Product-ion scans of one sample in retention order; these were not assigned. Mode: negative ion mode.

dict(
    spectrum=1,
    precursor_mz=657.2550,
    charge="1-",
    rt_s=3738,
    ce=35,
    mz=[301.2341, 502.4323, 503.2830, 510.9304, 534.2501, 537.3805, 553.3829, 581.4164, 597.3647, 607.3793, 613.5331, 625.2856, 634.8278, 639.3188],
    intensity=[1, 3, 4, 2, 7, 6, 8, 36, 2, 11, 3, 100, 2, 2]
)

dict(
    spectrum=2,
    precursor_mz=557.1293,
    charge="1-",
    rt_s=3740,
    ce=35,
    mz=[349.1232, 471.2795, 513.1411],
    intensity=[1, 4, 100]
)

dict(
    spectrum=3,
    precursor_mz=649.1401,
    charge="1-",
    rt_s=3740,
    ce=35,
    mz=[254.8411, 422.3401, 477.5798, 480.2802, 488.3105, 525.4793, 563.1168, 605.2968, 611.4329, 613.1014, 630.3777, 631.1812, 632.0790],
    intensity=[1, 1, 1, 1, 1, 3, 2, 100, 1, 1, 6, 4, 2]
)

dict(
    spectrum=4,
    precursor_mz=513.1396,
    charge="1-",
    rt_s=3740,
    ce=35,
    mz=[162.9737, 211.1617, 291.0366, 293.2404, 307.1574, 325.3122, 349.1665, 381.1175, 397.2627, 451.3083, 453.3123, 467.4992, 469.3379, 495.1049],
    intensity=[58, 2, 4, 3, 3, 2, 100, 3, 3, 4, 4, 5, 33, 8]
)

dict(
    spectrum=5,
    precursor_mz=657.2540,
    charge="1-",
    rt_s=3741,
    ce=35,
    mz=[301.2977, 534.3246, 537.4240, 553.5170, 561.2711, 563.3181, 579.4212, 581.3860, 597.3541, 607.4128, 611.0067, 613.2454, 625.3817, 639.3309],
    intensity=[2, 11, 4, 8, 2, 3, 3, 41, 3, 5, 2, 4, 100, 7]
)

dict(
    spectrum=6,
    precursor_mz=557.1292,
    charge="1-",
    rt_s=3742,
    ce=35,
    mz=[163.0299, 349.1978, 471.2618, 511.2101, 513.2775, 539.3704],
    intensity=[1, 3, 5, 1, 100, 1]
)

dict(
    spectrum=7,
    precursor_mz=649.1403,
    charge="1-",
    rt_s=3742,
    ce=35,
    mz=[191.2369, 438.6968, 453.2797, 473.5079, 517.3577, 528.3333, 550.1408, 570.9754, 586.2372, 605.3264, 613.3185, 618.3474, 630.2401, 631.1224],
    intensity=[1, 2, 2, 1, 1, 2, 2, 1, 2, 100, 2, 2, 3, 2]
)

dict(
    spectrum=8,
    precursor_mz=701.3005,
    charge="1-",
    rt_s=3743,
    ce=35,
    mz=[557.3158, 599.3912, 639.3419, 641.2822, 657.2509, 665.5452, 682.8628, 683.5461],
    intensity=[100, 53, 12, 4, 3, 1, 2, 1]
)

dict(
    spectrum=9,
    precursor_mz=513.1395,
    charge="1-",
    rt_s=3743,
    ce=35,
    mz=[163.1003, 271.2348, 273.3356, 288.9885, 305.2692, 349.2564, 367.4119, 391.0138, 409.2243, 467.1117, 469.2448, 470.7079, 471.4163, 494.9940],
    intensity=[53, 7, 3, 3, 4, 100, 3, 4, 7, 3, 21, 5, 3, 11]
)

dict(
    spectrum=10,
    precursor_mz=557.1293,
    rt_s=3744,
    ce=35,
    mz=[349.1018, 471.2410, 513.1411, 539.3719],
    intensity=[2, 2, 100, 1]
)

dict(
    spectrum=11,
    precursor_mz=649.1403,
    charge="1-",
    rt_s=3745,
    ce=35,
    mz=[322.1459, 419.0553, 481.4316, 517.4657, 563.3981, 585.5130, 586.5977, 589.0883, 603.5246, 605.2643, 617.3554, 630.3438, 631.3859, 633.9083],
    intensity=[1, 1, 2, 2, 3, 2, 1, 3, 1, 100, 2, 4, 4, 4]
)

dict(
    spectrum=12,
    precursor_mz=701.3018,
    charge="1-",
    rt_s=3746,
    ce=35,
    mz=[557.4115, 599.4085, 639.3753, 657.5339, 681.8581, 682.9965],
    intensity=[100, 44, 8, 2, 1, 2]
)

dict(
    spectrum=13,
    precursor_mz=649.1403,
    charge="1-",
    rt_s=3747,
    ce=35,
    mz=[318.3792, 327.3627, 394.4361, 473.4128, 480.3827, 507.6573, 549.4959, 569.8412, 588.3361, 605.3477, 612.8790, 625.8419, 630.3594, 631.0983],
    intensity=[1, 2, 3, 1, 2, 2, 1, 1, 1, 100, 1, 2, 4, 6]
)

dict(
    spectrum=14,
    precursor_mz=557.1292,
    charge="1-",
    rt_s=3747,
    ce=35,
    mz=[349.0703, 471.2646, 513.1697, 513.7753, 539.3036],
    intensity=[1, 2, 100, 1, 1]
)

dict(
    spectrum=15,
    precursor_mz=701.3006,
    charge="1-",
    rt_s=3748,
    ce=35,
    mz=[557.3815, 599.4028, 639.3599, 641.5485, 657.3130, 683.2136],
    intensity=[100, 41, 10, 2, 2, 3]
)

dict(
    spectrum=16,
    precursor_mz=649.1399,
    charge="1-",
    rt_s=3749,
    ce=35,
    mz=[327.2280, 432.3132, 474.3791, 475.1726, 505.3031, 529.2084, 562.1329, 600.8812, 603.3586, 605.2635, 612.6246, 628.6157, 630.3931, 631.2726],
    intensity=[1, 1, 2, 2, 1, 2, 1, 2, 3, 100, 3, 2, 3, 5]
)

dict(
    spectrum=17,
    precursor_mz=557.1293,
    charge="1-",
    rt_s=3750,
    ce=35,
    mz=[349.1717, 471.2207, 513.1748, 539.2424],
    intensity=[2, 3, 100, 1]
)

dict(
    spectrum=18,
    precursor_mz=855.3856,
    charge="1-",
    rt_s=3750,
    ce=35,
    mz=[269.2001, 451.3334, 471.4728, 484.4740, 524.2911, 563.4670, 628.1262, 675.2358, 679.2701, 739.3900, 792.4632, 809.5231, 811.2662, 837.7918],
    intensity=[12, 12, 18, 10, 11, 25, 14, 23, 11, 18, 12, 30, 100, 51]
)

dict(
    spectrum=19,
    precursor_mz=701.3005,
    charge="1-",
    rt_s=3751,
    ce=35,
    mz=[262.1565, 284.2127, 343.7175, 433.3170, 547.2767, 557.3637, 563.3856, 599.4691, 611.2202, 639.5087, 641.6199, 655.4172, 679.2118, 683.3832],
    intensity=[2, 2, 1, 1, 1, 100, 2, 49, 1, 8, 2, 2, 2, 7]
)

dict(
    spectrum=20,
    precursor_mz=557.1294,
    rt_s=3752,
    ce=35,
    mz=[349.0903, 471.1655, 513.1345, 534.9086],
    intensity=[1, 3, 100, 2]
)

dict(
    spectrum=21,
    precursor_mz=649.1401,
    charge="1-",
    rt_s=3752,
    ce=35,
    mz=[445.0760, 455.2523, 475.2510, 487.3082, 499.3656, 525.3752, 575.8987, 603.2460, 605.2323, 605.9257, 612.8283, 617.0025, 630.3057, 631.5635],
    intensity=[1, 2, 2, 2, 2, 2, 2, 2, 100, 3, 2, 2, 2, 8]
)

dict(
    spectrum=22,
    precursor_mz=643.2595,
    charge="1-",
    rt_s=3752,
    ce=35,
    mz=[269.1182, 373.1224, 472.3469, 520.3764, 523.4677, 545.0115, 566.5814, 567.5675, 581.3622, 599.3321, 610.0948, 611.2905, 620.9285, 625.1360],
    intensity=[2, 1, 2, 2, 1, 2, 2, 3, 2, 100, 2, 16, 2, 3]
)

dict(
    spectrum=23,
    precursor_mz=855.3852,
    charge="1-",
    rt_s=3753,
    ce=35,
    mz=[419.2655, 563.3828, 564.2543, 611.2939, 658.5935, 699.5248, 729.3110, 753.5267, 771.1326, 795.7717, 810.7160, 811.4747, 817.3077, 837.1829],
    intensity=[24, 64, 27, 28, 91, 26, 43, 18, 35, 20, 26, 100, 46, 79]
)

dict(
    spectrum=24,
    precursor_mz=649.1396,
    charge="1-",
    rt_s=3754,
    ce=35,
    mz=[294.9403, 321.1855, 473.1458, 508.4044, 565.4750, 568.8182, 600.4349, 605.3077, 611.0396, 612.2562, 616.2885, 617.1384, 630.4801, 631.3422],
    intensity=[2, 2, 2, 2, 2, 2, 2, 100, 3, 2, 2, 5, 5, 3]
)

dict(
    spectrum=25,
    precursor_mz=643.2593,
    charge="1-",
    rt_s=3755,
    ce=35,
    mz=[326.8840, 520.3990, 545.3821, 555.3593, 565.7169, 567.3476, 599.4004, 611.2076, 625.8074],
    intensity=[1, 1, 1, 1, 1, 4, 100, 12, 3]
)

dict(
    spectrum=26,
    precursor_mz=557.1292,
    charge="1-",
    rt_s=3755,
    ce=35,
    mz=[201.1208, 349.1008, 471.1725, 511.0192, 513.1647, 529.4373, 539.1623],
    intensity=[1, 3, 3, 2, 100, 1, 3]
)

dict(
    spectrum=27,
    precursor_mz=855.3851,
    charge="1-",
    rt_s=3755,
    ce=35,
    mz=[343.3354, 523.5333, 545.4415, 577.5069, 667.2319, 677.5353, 696.3209, 698.3026, 699.2476, 794.5252, 809.6657, 811.0964, 811.7690, 837.3458],
    intensity=[37, 41, 66, 36, 35, 46, 34, 62, 73, 52, 42, 100, 37, 61]
)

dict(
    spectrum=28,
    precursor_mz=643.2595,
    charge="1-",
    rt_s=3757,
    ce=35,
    mz=[505.3961, 557.2442, 567.0847, 598.0506, 599.3361, 601.0744, 610.1906, 611.3723, 625.2217],
    intensity=[3, 1, 2, 2, 100, 1, 2, 6, 5]
)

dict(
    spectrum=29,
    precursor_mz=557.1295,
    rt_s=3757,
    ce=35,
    mz=[162.9254, 349.1514, 385.4001, 469.3024, 471.2194, 511.5959, 513.2523, 535.1204, 539.1874],
    intensity=[1, 2, 1, 2, 2, 1, 100, 3, 1]
)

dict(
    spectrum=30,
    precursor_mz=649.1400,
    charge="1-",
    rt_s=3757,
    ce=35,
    mz=[252.9587, 453.3959, 471.5297, 503.6003, 525.8192, 565.0639, 573.1199, 602.6938, 603.4033, 605.2660, 605.9725, 617.3328, 630.5225, 631.2861],
    intensity=[2, 2, 1, 4, 3, 3, 1, 5, 2, 100, 2, 1, 6, 8]
)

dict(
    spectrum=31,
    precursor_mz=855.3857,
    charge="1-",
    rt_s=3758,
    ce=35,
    mz=[268.9471, 272.1772, 306.0747, 545.3416, 562.9821, 617.4798, 698.1348, 808.9161, 811.1674, 819.1339, 822.7049, 823.5818, 837.2725, 838.8110],
    intensity=[21, 24, 27, 40, 33, 20, 70, 23, 71, 82, 40, 39, 100, 27]
)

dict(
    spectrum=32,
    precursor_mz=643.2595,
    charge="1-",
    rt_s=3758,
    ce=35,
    mz=[264.2935, 335.1977, 354.3206, 489.5095, 528.3874, 568.2455, 572.4568, 581.9805, 597.7854, 599.3295, 600.3307, 606.4786, 611.2827, 612.3170],
    intensity=[5, 4, 4, 5, 4, 4, 3, 3, 6, 6, 100, 6, 8, 17]
)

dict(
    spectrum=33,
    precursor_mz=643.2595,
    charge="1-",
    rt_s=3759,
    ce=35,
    mz=[310.9749, 545.1795, 547.5950, 567.5110, 583.4280, 597.0357, 599.3558, 610.3618, 611.3568, 622.8057, 624.3572, 625.1899],
    intensity=[1, 2, 1, 4, 2, 1, 100, 1, 8, 1, 1, 6]
)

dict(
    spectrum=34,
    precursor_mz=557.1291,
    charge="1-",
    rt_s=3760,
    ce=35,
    mz=[349.2485, 471.2606, 513.1951, 513.8072, 535.1704, 539.3007],
    intensity=[1, 2, 100, 1, 2, 1]
)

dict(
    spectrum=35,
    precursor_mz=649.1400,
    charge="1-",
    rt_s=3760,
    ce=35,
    mz=[403.3284, 425.4164, 475.5043, 487.8072, 561.0891, 587.3908, 588.2341, 598.2344, 603.2856, 605.2313, 616.3608, 620.6821, 630.4294, 631.3545],
    intensity=[2, 2, 2, 2, 2, 3, 2, 3, 4, 100, 3, 2, 6, 2]
)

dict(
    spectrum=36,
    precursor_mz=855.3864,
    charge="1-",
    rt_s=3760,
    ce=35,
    mz=[471.1188, 481.2292, 512.2216, 529.5983, 563.3419, 696.9341, 698.1680, 774.4211, 785.4323, 809.0842, 810.9884, 823.3897, 833.1038, 837.6343],
    intensity=[25, 28, 23, 40, 34, 36, 59, 23, 33, 23, 72, 37, 24, 100]
)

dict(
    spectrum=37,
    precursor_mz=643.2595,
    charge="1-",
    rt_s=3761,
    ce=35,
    mz=[335.0042, 371.2520, 452.4657, 511.1708, 564.2133, 568.3123, 584.9935, 599.2012, 600.4130, 601.4269, 611.2158, 612.4722, 625.3320, 626.4000],
    intensity=[11, 3, 4, 3, 3, 7, 5, 7, 100, 4, 4, 14, 6, 8]
)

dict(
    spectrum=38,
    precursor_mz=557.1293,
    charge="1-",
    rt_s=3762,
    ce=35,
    mz=[349.0342, 461.2728, 469.4168, 471.0861, 513.2620],
    intensity=[2, 1, 3, 3, 100]
)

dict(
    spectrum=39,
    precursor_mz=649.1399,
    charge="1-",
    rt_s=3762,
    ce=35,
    mz=[411.0993, 495.2339, 549.0512, 563.2393, 564.5371, 573.4051, 584.3914, 602.6452, 603.4559, 605.3016, 607.6060, 626.5016, 630.3311, 631.4700],
    intensity=[2, 1, 3, 2, 5, 4, 2, 5, 2, 100, 2, 3, 3, 3]
)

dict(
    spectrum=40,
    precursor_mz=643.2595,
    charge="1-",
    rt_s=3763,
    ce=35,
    mz=[335.2190, 545.1342, 555.1609, 567.3849, 599.3914, 607.5958, 610.4445, 611.3571, 624.8547, 625.4560],
    intensity=[3, 1, 1, 5, 100, 2, 2, 12, 2, 6]
)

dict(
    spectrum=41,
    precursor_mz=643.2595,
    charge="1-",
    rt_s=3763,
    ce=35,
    mz=[254.0916, 272.2294, 422.1832, 568.3752, 569.1808, 582.1990, 583.7808, 597.5578, 599.7433, 600.4274, 610.7211, 612.0508, 612.6640, 625.9961],
    intensity=[8, 6, 8, 6, 6, 9, 6, 8, 20, 100, 8, 25, 12, 14]
)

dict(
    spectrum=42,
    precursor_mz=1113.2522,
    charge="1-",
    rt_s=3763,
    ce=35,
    mz=[637.1715, 657.0487, 857.3436, 889.1752, 943.2797, 983.3588, 1025.1538, 1027.2692, 1033.6782, 1036.2527, 1051.5433, 1069.0525, 1080.8605, 1094.2253],
    intensity=[4, 4, 4, 7, 7, 14, 100, 3, 2, 2, 2, 43, 11, 2]
)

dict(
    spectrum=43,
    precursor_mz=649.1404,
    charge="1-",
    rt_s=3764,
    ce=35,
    mz=[421.0334, 442.2491, 448.3232, 481.2795, 505.1646, 521.2943, 563.4108, 585.6306, 602.8347, 604.2630, 605.2641, 613.2449, 630.4181, 631.4117],
    intensity=[2, 2, 2, 2, 5, 1, 1, 2, 3, 6, 100, 5, 3, 6]
)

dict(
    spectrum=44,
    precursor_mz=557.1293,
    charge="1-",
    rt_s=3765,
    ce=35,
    mz=[349.1158, 471.2313, 513.2075, 539.2975],
    intensity=[2, 3, 100, 2]
)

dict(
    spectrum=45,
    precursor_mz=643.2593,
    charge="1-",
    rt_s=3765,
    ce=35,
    mz=[445.6766, 488.3516, 520.4866, 537.2540, 547.3265, 555.4525, 567.4160, 568.9193, 581.5058, 593.4039, 597.0597, 599.2991, 611.3977, 625.2182],
    intensity=[2, 2, 7, 2, 3, 2, 5, 3, 3, 2, 3, 100, 14, 10]
)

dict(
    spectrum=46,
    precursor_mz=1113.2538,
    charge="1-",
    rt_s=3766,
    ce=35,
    mz=[421.4445, 495.5078, 657.1018, 709.3196, 801.2128, 840.7003, 856.3226, 861.2498, 881.8375, 1025.2552, 1040.8156, 1069.0273, 1086.9580, 1089.6244],
    intensity=[6, 3, 14, 2, 6, 7, 4, 2, 4, 100, 3, 79, 2, 7]
)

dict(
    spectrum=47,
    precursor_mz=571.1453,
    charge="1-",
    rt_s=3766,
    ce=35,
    mz=[307.0898, 349.2034, 407.2543, 427.1829, 453.2554, 471.2173, 488.0216, 495.1664, 517.7646, 525.1091, 526.4998, 527.2913, 539.1600, 553.1721],
    intensity=[4, 2, 3, 16, 4, 100, 2, 18, 2, 4, 3, 16, 76, 7]
)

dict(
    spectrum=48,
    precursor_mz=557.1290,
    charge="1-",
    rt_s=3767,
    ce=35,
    mz=[349.1414, 471.2082, 497.3055, 513.2267, 534.8643],
    intensity=[2, 3, 1, 100, 2]
)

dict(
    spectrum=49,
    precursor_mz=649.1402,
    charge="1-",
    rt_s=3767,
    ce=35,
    mz=[435.3221, 436.0683, 515.6186, 516.5453, 541.4404, 550.2158, 577.7612, 586.1668, 603.1175, 605.2873, 613.1951, 616.3444, 629.9351, 631.0638],
    intensity=[1, 1, 2, 2, 2, 1, 2, 1, 4, 100, 1, 3, 4, 6]
)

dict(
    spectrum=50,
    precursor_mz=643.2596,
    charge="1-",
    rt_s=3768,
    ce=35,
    mz=[275.0154, 488.1777, 520.2912, 521.3857, 545.4070, 547.2560, 566.9799, 582.3760, 596.9361, 599.3786, 600.3505, 611.4258, 621.2175, 625.2892],
    intensity=[3, 3, 14, 3, 3, 6, 13, 2, 4, 100, 3, 29, 3, 13]
)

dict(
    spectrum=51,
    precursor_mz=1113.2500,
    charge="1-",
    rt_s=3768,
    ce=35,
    mz=[493.2192, 519.9948, 639.4622, 657.3330, 861.1442, 885.4062, 983.5518, 1025.2168, 1032.4170, 1050.5933, 1068.9211, 1080.6190, 1084.4219, 1094.8339],
    intensity=[5, 6, 5, 39, 6, 3, 5, 100, 8, 6, 89, 4, 6, 6]
)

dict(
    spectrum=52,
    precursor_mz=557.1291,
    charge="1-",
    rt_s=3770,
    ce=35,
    mz=[349.2285, 471.2449, 513.2398, 539.1929],
    intensity=[1, 3, 100, 1]
)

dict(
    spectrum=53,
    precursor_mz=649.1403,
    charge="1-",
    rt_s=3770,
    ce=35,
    mz=[312.2847, 377.2237, 468.0090, 481.5015, 525.0627, 546.4304, 602.9895, 605.2535, 612.0618, 616.3278, 630.5601, 631.4667],
    intensity=[1, 1, 1, 1, 2, 1, 3, 100, 1, 1, 1, 4]
)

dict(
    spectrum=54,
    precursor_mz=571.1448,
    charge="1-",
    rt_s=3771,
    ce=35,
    mz=[187.0737, 307.3770, 375.1340, 407.2546, 409.4732, 427.2255, 453.3833, 471.2162, 495.1689, 527.3190, 535.1711, 539.2036, 553.2271, 553.8854],
    intensity=[4, 4, 8, 6, 4, 15, 4, 100, 20, 27, 3, 80, 6, 3]
)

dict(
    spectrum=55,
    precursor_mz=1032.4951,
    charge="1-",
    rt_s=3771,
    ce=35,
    mz=[306.1683, 374.2266, 546.3874, 722.1406, 867.6217, 903.5912, 920.9404, 952.5281, 970.4559, 972.0145, 978.6232, 988.5115, 996.4269, 1014.4213],
    intensity=[36, 18, 12, 15, 14, 28, 6, 10, 100, 7, 22, 7, 93, 83]
)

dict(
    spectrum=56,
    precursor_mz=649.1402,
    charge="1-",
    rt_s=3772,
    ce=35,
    mz=[370.1166, 485.3756, 493.7289, 552.3188, 563.6088, 584.4630, 589.3138, 595.3081, 605.2588, 613.4368, 617.3121, 618.7831, 629.6273, 630.6963],
    intensity=[2, 2, 3, 2, 2, 2, 3, 4, 100, 3, 4, 2, 2, 6]
)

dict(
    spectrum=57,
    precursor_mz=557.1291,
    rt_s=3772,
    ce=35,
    mz=[349.1877, 469.3382, 471.0993, 511.2412, 513.2019, 538.6483],
    intensity=[2, 1, 4, 2, 100, 1]
)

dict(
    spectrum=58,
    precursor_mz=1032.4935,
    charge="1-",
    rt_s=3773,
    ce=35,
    mz=[306.1866, 374.3545, 759.4418, 790.0468, 877.4404, 903.2452, 934.5081, 943.7462, 952.5066, 970.5315, 978.2227, 995.9668, 996.6622, 1014.3693],
    intensity=[44, 11, 5, 4, 7, 27, 5, 4, 24, 52, 5, 9, 31, 100]
)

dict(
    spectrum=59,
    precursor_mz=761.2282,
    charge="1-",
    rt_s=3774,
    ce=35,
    mz=[469.5118, 483.3745, 484.4080, 546.1204, 587.2820, 593.3375, 599.5397, 639.5504, 641.3755, 647.2436, 685.3495, 717.1993, 730.0806, 743.3292],
    intensity=[28, 100, 47, 23, 56, 56, 39, 36, 56, 37, 44, 39, 28, 93]
)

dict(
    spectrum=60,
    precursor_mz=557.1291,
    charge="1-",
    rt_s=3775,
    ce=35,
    mz=[349.1677, 471.1597, 483.1802, 513.1408, 520.6313, 528.9201, 539.5141, 547.8725],
    intensity=[5, 2, 2, 100, 1, 3, 3, 1]
)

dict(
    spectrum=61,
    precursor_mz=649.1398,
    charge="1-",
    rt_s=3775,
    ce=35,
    mz=[432.9427, 485.1349, 506.0740, 524.4448, 569.3619, 572.2737, 575.4062, 605.2640, 606.0546, 612.8671, 617.5090, 630.4725, 631.3221, 639.5211],
    intensity=[1, 3, 2, 3, 3, 2, 2, 100, 2, 2, 3, 6, 10, 2]
)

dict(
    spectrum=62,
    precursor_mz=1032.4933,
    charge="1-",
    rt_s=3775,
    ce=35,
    mz=[306.2217, 374.2609, 697.2371, 723.4483, 759.1375, 841.5574, 903.4458, 952.5087, 967.2283, 970.4255, 978.6487, 988.3057, 996.5044, 1014.4663],
    intensity=[58, 12, 11, 5, 27, 7, 29, 32, 5, 89, 12, 11, 46, 100]
)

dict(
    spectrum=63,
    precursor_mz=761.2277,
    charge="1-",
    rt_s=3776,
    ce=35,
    mz=[307.1946, 473.0562, 483.3393, 484.3859, 558.5615, 567.4758, 587.2930, 621.4234, 641.3911, 673.2487, 717.5043, 719.5725, 732.4872, 743.4858],
    intensity=[18, 38, 100, 51, 18, 19, 15, 16, 16, 23, 62, 16, 16, 23]
)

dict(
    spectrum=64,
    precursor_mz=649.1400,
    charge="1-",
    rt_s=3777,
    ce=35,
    mz=[330.0213, 402.8889, 475.9187, 493.5080, 516.9083, 541.1260, 548.2802, 577.1418, 587.0637, 589.3912, 605.2934, 617.6211, 619.5237, 631.0278],
    intensity=[1, 2, 1, 1, 2, 4, 2, 3, 2, 2, 100, 4, 2, 9]
)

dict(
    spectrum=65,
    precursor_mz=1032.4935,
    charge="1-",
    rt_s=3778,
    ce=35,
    mz=[306.1036, 697.4890, 725.1467, 759.4208, 859.5819, 903.4525, 952.5200, 970.4998, 978.2520, 988.4163, 996.4160, 997.1162, 1000.9622, 1014.4482],
    intensity=[100, 8, 6, 7, 5, 12, 27, 56, 8, 12, 27, 5, 5, 91]
)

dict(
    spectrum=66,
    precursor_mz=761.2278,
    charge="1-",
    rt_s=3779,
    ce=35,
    mz=[268.9851, 483.2814, 484.3547, 485.4449, 507.5090, 616.7800, 658.8318, 689.4777, 715.6160, 717.3569, 719.5623, 723.5737, 724.4500, 743.2230],
    intensity=[55, 49, 100, 35, 46, 22, 22, 22, 45, 46, 24, 33, 22, 54]
)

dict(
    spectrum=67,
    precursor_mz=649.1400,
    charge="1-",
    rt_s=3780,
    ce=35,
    mz=[270.9910, 463.8899, 473.5244, 516.8911, 531.6094, 541.0476, 559.2325, 573.4916, 588.1614, 603.0986, 605.2791, 613.1019, 618.9079, 631.0145],
    intensity=[1, 2, 1, 1, 1, 1, 2, 2, 3, 1, 100, 3, 2, 17]
)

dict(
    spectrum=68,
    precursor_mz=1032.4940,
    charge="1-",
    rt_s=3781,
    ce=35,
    mz=[288.1147, 306.0346, 347.8277, 356.1712, 374.1200, 697.4436, 759.2626, 885.5542, 903.5079, 952.1533, 970.5464, 978.5344, 996.5337, 1014.4324],
    intensity=[4, 100, 7, 7, 8, 4, 5, 5, 15, 8, 78, 9, 45, 87]
)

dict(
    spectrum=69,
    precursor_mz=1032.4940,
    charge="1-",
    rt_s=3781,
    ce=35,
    mz=[306.2188, 307.1682, 330.1431, 891.4750, 903.1348, 904.3469, 943.5255, 970.7095, 971.6752, 979.2002, 996.1384, 997.3575, 1014.3761, 1015.4604],
    intensity=[72, 33, 5, 5, 5, 14, 14, 23, 40, 15, 11, 26, 17, 100]
)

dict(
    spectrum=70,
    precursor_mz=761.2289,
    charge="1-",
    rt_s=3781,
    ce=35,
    mz=[269.2927, 476.2754, 483.2067, 485.2894, 573.6844, 587.4659, 615.3437, 622.4113, 676.3820, 717.2846, 729.0846, 738.4677, 742.6144, 743.6907],
    intensity=[43, 26, 23, 28, 22, 18, 83, 24, 18, 100, 21, 41, 26, 31]
)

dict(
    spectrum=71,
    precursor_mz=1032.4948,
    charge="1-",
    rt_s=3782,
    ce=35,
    mz=[306.1495, 374.3367, 518.3856, 697.8046, 740.9220, 741.5280, 759.2312, 903.3154, 952.2455, 970.4447, 978.5477, 996.4240, 997.0654, 1014.3538],
    intensity=[95, 3, 3, 9, 3, 3, 3, 6, 5, 56, 3, 48, 4, 100]
)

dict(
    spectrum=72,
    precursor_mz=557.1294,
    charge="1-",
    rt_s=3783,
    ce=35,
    mz=[471.2376, 513.1334],
    intensity=[4, 100]
)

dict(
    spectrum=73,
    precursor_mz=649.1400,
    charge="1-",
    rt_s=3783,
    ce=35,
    mz=[315.3247, 453.3427, 517.3168, 523.5275, 529.3359, 586.8353, 603.4380, 604.7021, 605.3427, 617.6177, 627.2830, 630.5295, 631.3484, 632.3406],
    intensity=[3, 2, 2, 4, 2, 2, 2, 11, 100, 2, 2, 6, 6, 3]
)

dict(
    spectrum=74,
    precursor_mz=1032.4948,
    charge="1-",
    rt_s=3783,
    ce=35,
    mz=[306.1271, 307.1856, 698.1870, 761.5052, 903.4832, 904.7852, 970.2649, 971.5518, 979.5305, 989.6462, 997.4364, 1003.4979, 1014.6616, 1015.4001],
    intensity=[83, 31, 14, 9, 7, 17, 27, 69, 8, 8, 51, 12, 26, 100]
)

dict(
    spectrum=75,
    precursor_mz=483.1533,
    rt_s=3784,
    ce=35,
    mz=[397.2871, 439.2474, 465.2195],
    intensity=[6, 100, 1]
)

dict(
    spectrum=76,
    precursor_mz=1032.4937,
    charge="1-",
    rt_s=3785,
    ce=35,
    mz=[288.1952, 306.0912, 356.1347, 374.2045, 476.3481, 697.4815, 810.5896, 903.4437, 952.4764, 957.2870, 970.4983, 978.2886, 996.3784, 1014.4606],
    intensity=[4, 100, 3, 6, 3, 17, 3, 19, 10, 9, 40, 5, 17, 68]
)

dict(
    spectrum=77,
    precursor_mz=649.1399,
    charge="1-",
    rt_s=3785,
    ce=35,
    mz=[325.1986, 416.3202, 499.1837, 503.3613, 573.5198, 603.5233, 605.2345, 605.8628, 613.5140, 616.4632, 626.3024, 627.1614, 630.4908, 631.3823],
    intensity=[2, 2, 3, 2, 2, 2, 100, 3, 2, 2, 2, 5, 2, 4]
)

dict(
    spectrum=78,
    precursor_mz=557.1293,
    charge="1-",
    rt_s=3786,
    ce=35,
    mz=[349.1423, 471.1936, 513.2092, 538.2860],
    intensity=[2, 3, 100, 1]
)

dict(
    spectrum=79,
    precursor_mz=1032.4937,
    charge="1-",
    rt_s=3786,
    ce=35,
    mz=[306.1945, 307.1609, 374.1536, 723.2667, 903.5422, 953.5381, 970.6207, 971.4797, 979.4614, 996.4958, 997.4924, 1014.6606, 1015.5400, 1016.9117],
    intensity=[100, 15, 13, 10, 25, 14, 52, 24, 10, 14, 33, 94, 71, 9]
)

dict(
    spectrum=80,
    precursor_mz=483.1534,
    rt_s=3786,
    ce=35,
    mz=[397.2223, 439.2390],
    intensity=[6, 100]
)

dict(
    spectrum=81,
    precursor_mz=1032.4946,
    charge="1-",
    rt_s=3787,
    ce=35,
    mz=[306.1930, 374.1862, 639.1920, 697.7324, 759.2940, 867.2340, 903.5675, 921.4034, 952.2595, 970.4878, 978.4476, 996.4309, 1011.9097, 1014.4966],
    intensity=[100, 4, 7, 9, 4, 3, 11, 5, 5, 46, 7, 28, 6, 68]
)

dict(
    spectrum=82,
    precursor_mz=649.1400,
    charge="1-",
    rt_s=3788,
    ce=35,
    mz=[299.1682, 377.3339, 473.4364, 476.4696, 501.8045, 563.3369, 573.2558, 587.5386, 602.7172, 603.4167, 605.2865, 615.3568, 630.2062, 631.5236],
    intensity=[2, 2, 5, 2, 1, 3, 3, 2, 1, 2, 100, 1, 3, 2]
)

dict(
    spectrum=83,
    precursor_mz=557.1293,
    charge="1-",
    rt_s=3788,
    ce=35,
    mz=[163.0461, 349.2007, 471.1320, 513.1793, 539.3539],
    intensity=[1, 2, 5, 100, 1]
)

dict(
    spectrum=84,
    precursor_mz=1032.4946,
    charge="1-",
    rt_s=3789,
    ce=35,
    mz=[306.1631, 307.1220, 374.3601, 724.2750, 742.5222, 904.4810, 953.2251, 970.5271, 971.5239, 979.2906, 996.4026, 997.5474, 1014.4377, 1015.5671],
    intensity=[93, 51, 14, 25, 10, 17, 10, 27, 86, 10, 8, 79, 80, 100]
)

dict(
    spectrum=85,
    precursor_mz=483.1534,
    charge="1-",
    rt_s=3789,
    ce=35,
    mz=[283.1387, 397.3638, 439.2543, 465.1901],
    intensity=[1, 6, 100, 1]
)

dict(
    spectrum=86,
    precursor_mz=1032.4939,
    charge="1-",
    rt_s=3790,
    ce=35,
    mz=[306.0811, 374.2802, 639.1403, 741.3811, 759.1603, 896.5880, 903.4429, 952.4823, 970.5281, 978.4600, 993.8210, 996.5090, 1013.5962, 1014.4960],
    intensity=[100, 7, 2, 3, 4, 2, 8, 5, 32, 4, 3, 15, 11, 53]
)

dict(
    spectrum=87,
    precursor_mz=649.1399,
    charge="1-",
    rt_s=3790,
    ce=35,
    mz=[280.2189, 439.3137, 471.5336, 493.5557, 516.5947, 587.3986, 602.9648, 603.6546, 605.2134, 612.4084, 616.0959, 630.2292, 631.4174],
    intensity=[2, 2, 1, 2, 1, 4, 2, 2, 100, 1, 1, 2, 3]
)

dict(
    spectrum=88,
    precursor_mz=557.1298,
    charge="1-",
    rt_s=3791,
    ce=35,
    mz=[349.2211, 471.2678, 475.5710, 511.0946, 513.1664, 538.4548, 539.3379],
    intensity=[2, 3, 1, 1, 100, 1, 2]
)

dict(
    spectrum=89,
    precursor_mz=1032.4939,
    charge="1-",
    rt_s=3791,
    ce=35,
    mz=[288.0794, 306.1877, 306.9711, 640.3641, 698.5626, 904.3799, 953.5751, 970.5767, 971.5989, 989.2539, 996.4065, 997.4458, 1014.4839, 1015.4404],
    intensity=[11, 100, 23, 7, 13, 9, 10, 19, 26, 8, 10, 13, 23, 69]
)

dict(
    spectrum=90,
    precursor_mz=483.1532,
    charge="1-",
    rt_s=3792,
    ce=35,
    mz=[283.0659, 397.3691, 439.2802, 465.3366],
    intensity=[1, 6, 100, 1]
)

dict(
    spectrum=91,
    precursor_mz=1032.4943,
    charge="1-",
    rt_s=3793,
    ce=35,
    mz=[306.1507, 632.0569, 741.4700, 759.2904, 841.6053, 867.6290, 903.3502, 952.4224, 970.6212, 971.9753, 978.6305, 996.5361, 1014.3798, 1016.2617],
    intensity=[100, 2, 3, 2, 3, 6, 12, 2, 23, 2, 14, 29, 44, 3]
)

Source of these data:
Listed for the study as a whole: Petroselinum crispum, blank sample
Instrument: LTQ-FT (Thermo Fisher Scientific)
Sample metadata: cultivar: Paramount; tissue: shoot; organism: Petroselinum crispum; treatment: cultivation shelf grown
Data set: LC-MS analysis of parsley
Repository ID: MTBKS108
